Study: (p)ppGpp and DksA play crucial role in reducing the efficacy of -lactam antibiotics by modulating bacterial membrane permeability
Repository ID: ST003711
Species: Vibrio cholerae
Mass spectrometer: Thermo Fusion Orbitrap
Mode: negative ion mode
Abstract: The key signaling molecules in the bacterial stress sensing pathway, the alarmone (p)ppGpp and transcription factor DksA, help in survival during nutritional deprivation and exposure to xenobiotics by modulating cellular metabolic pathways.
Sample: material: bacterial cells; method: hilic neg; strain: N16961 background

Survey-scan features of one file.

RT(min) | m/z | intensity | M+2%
12.60 | 112.023 | 6.2e3 | -
12.60 | 172.106 | 5.5e3 | -
12.63 | 157.994 | 5.4e4 | -
12.63 | 370.833 | 1.8e4 | -
12.63 | 130.041 | 5.4e3 | -
12.63 | 566.769 | 5.2e3 | -
12.66 | 588.751 | 6.1e3 | -
12.69 | 127.001 | 3.5e4 | -
12.69 | 121.041 | 5.0e3 | -
12.72 | 378.904 | 5.3e3 | -
12.75 | 115.040 | 4.1e4 | -
12.75 | 221.067 | 5.2e3 | -
12.75 | 378.865 | 4.9e3 | -
12.78 | 134.944 | 6.4e3 | -
12.78 | 184.994 | 4.9e3 | -
12.78 | 120.057 | 4.9e3 | -
12.81 | 78.959 | 5.5e3 | -
12.81 | 127.051 | 5.1e3 | -
12.81 | 136.941 | 4.8e3 | -
12.81 | 162.940 | 4.8e3 | -
12.84 | 83.025 | 4.0e4 | -
12.84 | 134.047 | 3.7e4 | -
12.84 | 506.748 | 4.9e3 | -
12.87 | 384.784 | 5.4e3 | -
12.90 | 180.840 | 7.5e3 | -
12.90 | 187.010 | 5.5e3 | -
12.90 | 630.819 | 5.1e3 | -
12.96 | 468.868 | 6.3e3 | -
12.96 | 240.798 | 5.5e3 | -
12.98 | 348.786 | 4.9e3 | -
12.98 | 242.985 | 4.8e3 | -
13.01 | 157.087 | 4.0e4 | -
13.01 | 96.960 | 5.4e3 | -
13.10 | 220.996 | 4.8e3 | -
13.13 | 458.909 | 5.1e3 | -
13.13 | 136.923 | 5.1e3 | -
13.16 | 129.056 | 4.1e4 | -
13.16 | 161.045 | 1.0e4 | -
13.16 | 387.275 | 5.9e3 | -
13.19 | 127.001 | 3.8e4 | -
13.19 | 134.047 | 3.5e4 | -
13.22 | 83.025 | 4.0e4 | -
13.22 | 299.003 | 5.8e3 | -
13.22 | 177.092 | 4.8e3 | -
13.25 | 137.035 | 1.4e4 | -
13.28 | 392.797 | 5.2e3 | -
13.34 | 129.030 | 5.3e3 | -
13.37 | 115.040 | 4.8e4 | -
13.37 | 129.056 | 4.0e4 | -
13.40 | 116.972 | 5.4e4 | -
13.40 | 604.782 | 5.4e3 | -
13.43 | 435.270 | 5.0e3 | -
13.46 | 191.108 | 5.7e3 | -
13.46 | 272.913 | 4.8e3 | -
13.49 | 98.967 | 5.1e4 | -
13.49 | 143.071 | 4.0e4 | -
13.49 | 153.030 | 6.6e3 | -
13.49 | 123.020 | 6.4e3 | -
13.49 | 191.020 | 4.8e3 | -
13.52 | 388.913 | 8.3e3 | -
13.55 | 158.090 | 5.0e3 | -
13.58 | 83.025 | 3.6e4 | -
13.58 | 119.025 | 7.4e3 | -
13.58 | 134.944 | 7.2e3 | -
13.58 | 514.818 | 6.0e3 | -
13.58 | 506.748 | 5.2e3 | -
13.61 | 518.698 | 5.1e3 | -
13.61 | 352.997 | 4.8e3 | -
13.64 | 664.765 | 6.2e3 | -
13.67 | 127.001 | 3.5e4 | -
13.67 | 412.957 | 8.2e3 | -
13.67 | 638.723 | 5.1e3 | -
13.67 | 265.148 | 4.9e3 | -
13.70 | 140.035 | 5.5e3 | -
13.75 | 101.024 | 5.4e4 | -
13.75 | 134.047 | 3.7e4 | -
13.75 | 167.071 | 5.1e3 | -
13.75 | 312.927 | 4.8e3 | -
13.78 | 506.889 | 6.9e3 | -
13.78 | 164.046 | 5.1e3 | -
13.81 | 180.840 | 8.1e3 | -
13.84 | 116.972 | 5.3e4 | -
13.84 | 490.857 | 1.2e4 | -
13.87 | 662.767 | 7.3e3 | -
13.87 | 476.863 | 5.0e3 | -
13.90 | 98.025 | 3.0e4 | -
13.93 | 346.928 | 5.5e3 | -
13.96 | 143.071 | 4.3e4 | -
13.98 | 372.813 | 6.7e3 | -
13.98 | 336.778 | 5.2e3 | -
14.07 | 588.751 | 7.1e3 | -
14.07 | 127.076 | 6.3e3 | -
14.10 | 286.890 | 2.2e4 | -
14.10 | 336.888 | 5.4e3 | -
14.13 | 98.967 | 4.9e4 | -
14.13 | 492.855 | 5.1e3 | -
14.16 | 75.009 | 4.1e4 | -
14.16 | 171.103 | 3.9e4 | -
14.19 | 129.056 | 4.0e4 | -
14.19 | 127.001 | 4.0e4 | -
